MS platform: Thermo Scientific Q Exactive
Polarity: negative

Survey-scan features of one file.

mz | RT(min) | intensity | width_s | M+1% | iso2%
115.004 | 13.49 | 3.9e4 | 53 | - | -
256.996 | 13.49 | 3.9e4 | 32 | - | -
162.893 | 13.51 | 2.4e5 | 16 | - | -
240.871 | 13.51 | 2.2e5 | 14 | - | -
77.015 | 13.51 | 2.2e5 | 83 | - | -
104.070 | 13.51 | 1.6e5 | 10 | - | -
159.894 | 13.51 | 1.5e5 | 16 | - | -
238.870 | 13.51 | 1.5e5 | 29 | - | -
156.895 | 13.51 | 1.3e5 | 16 | - | -
237.871 | 13.51 | 1.3e5 | 27 | - | -
158.893 | 13.51 | 9.1e4 | 16 | - | -
231.982 | 13.51 | 9.0e4 | 20 | - | -
242.873 | 13.51 | 9.0e4 | 17 | - | -
236.871 | 13.51 | 7.6e4 | 16 | - | -
346.056 | 13.51 | 4.2e4 | 14 | - | -
204.904 | 13.51 | 3.8e4 | 19 | - | -
262.025 | 13.51 | 3.7e4 | 16 | - | -
242.080 | 13.54 | 2.5e5 | 7 | - | -
239.872 | 13.54 | 9.1e4 | 14 | - | -
171.006 | 13.54 | 6.4e4 | 10 | - | -
162.020 | 13.54 | 4.8e4 | 225 | - | -
90.971 | 13.56 | 2.0e5 | 45 | - | -
106.041 | 13.56 | 1.7e5 | 6 | - | -
116.969 | 13.56 | 1.0e5 | 12 | - | -
129.050 | 13.56 | 4.0e4 | 76 | - | -
314.931 | 13.58 | 1.1e5 | 29 | - | -
165.050 | 13.58 | 4.7e4 | 232 | - | -
132.030 | 13.58 | 3.9e4 | 19 | - | -
97.931 | 13.58 | 3.9e4 | 10 | - | -
118.927 | 13.61 | 2.4e5 | 13 | - | -
407.090 | 13.61 | 1.5e5 | 12 | - | -
194.993 | 13.61 | 7.4e4 | 19 | - | -
194.820 | 13.61 | 6.0e4 | 23 | - | -
350.861 | 13.61 | 4.3e4 | 17 | - | -
116.032 | 13.61 | 4.3e4 | 16 | - | -
161.914 | 13.61 | 4.0e4 | 16 | - | -
159.086 | 13.66 | 1.1e5 | 59 | - | -
184.092 | 13.66 | 8.4e4 | 7 | - | -
243.110 | 13.66 | 6.8e4 | 6 | - | -
108.029 | 13.66 | 5.8e4 | 36 | - | -
145.070 | 13.66 | 5.5e4 | 30 | - | -
104.054 | 13.68 | 3.9e4 | 116 | - | -
106.041 | 13.73 | 1.8e5 | 22 | - | -
300.991 | 13.75 | 1.3e5 | 26 | - | -
140.963 | 13.75 | 8.8e4 | 51 | - | -
130.040 | 13.75 | 6.4e4 | 29 | - | -
366.963 | 13.75 | 6.3e4 | 17 | - | -
280.043 | 13.75 | 6.1e4 | 14 | - | -
276.972 | 13.75 | 4.1e4 | 22 | - | -
262.994 | 13.78 | 6.7e4 | 26 | - | -
238.898 | 13.78 | 5.6e4 | 23 | - | -
97.029 | 13.78 | 4.6e4 | 50 | - | -
151.985 | 13.80 | 5.0e4 | 22 | - | -
278.981 | 13.83 | 2.3e5 | 9 | - | -
354.958 | 13.83 | 1.8e5 | 22 | 9 | 46
120.012 | 13.83 | 1.8e5 | 23 | - | -
284.099 | 13.83 | 1.7e5 | 9 | - | -
215.033 | 13.83 | 1.2e5 | 7 | - | -
286.177 | 13.83 | 1.1e5 | 12 | - | -
125.024 | 13.83 | 9.5e4 | 10 | - | -
298.114 | 13.83 | 8.7e4 | 9 | - | -
343.002 | 13.83 | 8.6e4 | 30 | - | -
99.009 | 13.83 | 6.8e4 | 29 | - | -
201.038 | 13.83 | 5.4e4 | 9 | - | -
544.986 | 13.83 | 4.8e4 | 14 | - | -
217.030 | 13.83 | 4.1e4 | 7 | - | -
240.016 | 13.85 | 7.2e4 | 17 | - | -
523.004 | 13.85 | 6.6e4 | 14 | - | -
501.022 | 13.85 | 5.7e4 | 14 | - | -
283.030 | 13.85 | 4.8e4 | 9 | - | -
593.173 | 13.90 | 7.6e4 | 10 | - | -
229.094 | 13.92 | 3.8e5 | 12 | - | -
415.142 | 13.92 | 2.5e5 | 12 | - | -
412.167 | 13.92 | 1.7e5 | 12 | - | -
389.126 | 13.92 | 1.5e5 | 12 | - | -
435.152 | 13.92 | 1.5e5 | 13 | - | -
458.192 | 13.92 | 9.6e4 | 12 | - | -
471.085 | 13.92 | 7.0e4 | 12 | - | -
615.155 | 13.92 | 6.9e4 | 13 | - | -
375.131 | 13.92 | 6.4e4 | 13 | - | -
495.173 | 13.92 | 5.0e4 | 13 | - | -
391.123 | 13.92 | 4.6e4 | 12 | - | -
418.149 | 13.92 | 4.4e4 | 10 | - | -
352.146 | 13.95 | 2.9e5 | 12 | - | -
335.139 | 13.95 | 1.3e5 | 10 | - | -
472.208 | 13.95 | 5.3e4 | 13 | - | -
251.076 | 13.95 | 4.5e4 | 12 | - | -
453.075 | 13.95 | 4.1e4 | 12 | - | -
355.154 | 13.95 | 3.9e4 | 10 | - | -
96.977 | 13.97 | 1.9e5 | 22 | - | -
311.097 | 13.97 | 3.7e4 | 12 | - | -
156.998 | 14.09 | 9.0e4 | 47 | - | -
95.010 | 14.19 | 1.0e5 | 32 | - | -
174.955 | 14.24 | 8.9e4 | 35 | - | -
208.935 | 14.29 | 4.8e4 | 89 | - | -
313.172 | 14.41 | 2.7e5 | 15 | - | -
121.014 | 14.41 | 6.4e4 | 49 | - | -
156.944 | 14.43 | 4.8e4 | 104 | - | -
156.999 | 14.48 | 9.5e4 | 10 | - | -
116.035 | 14.51 | 4.9e4 | 28 | - | -
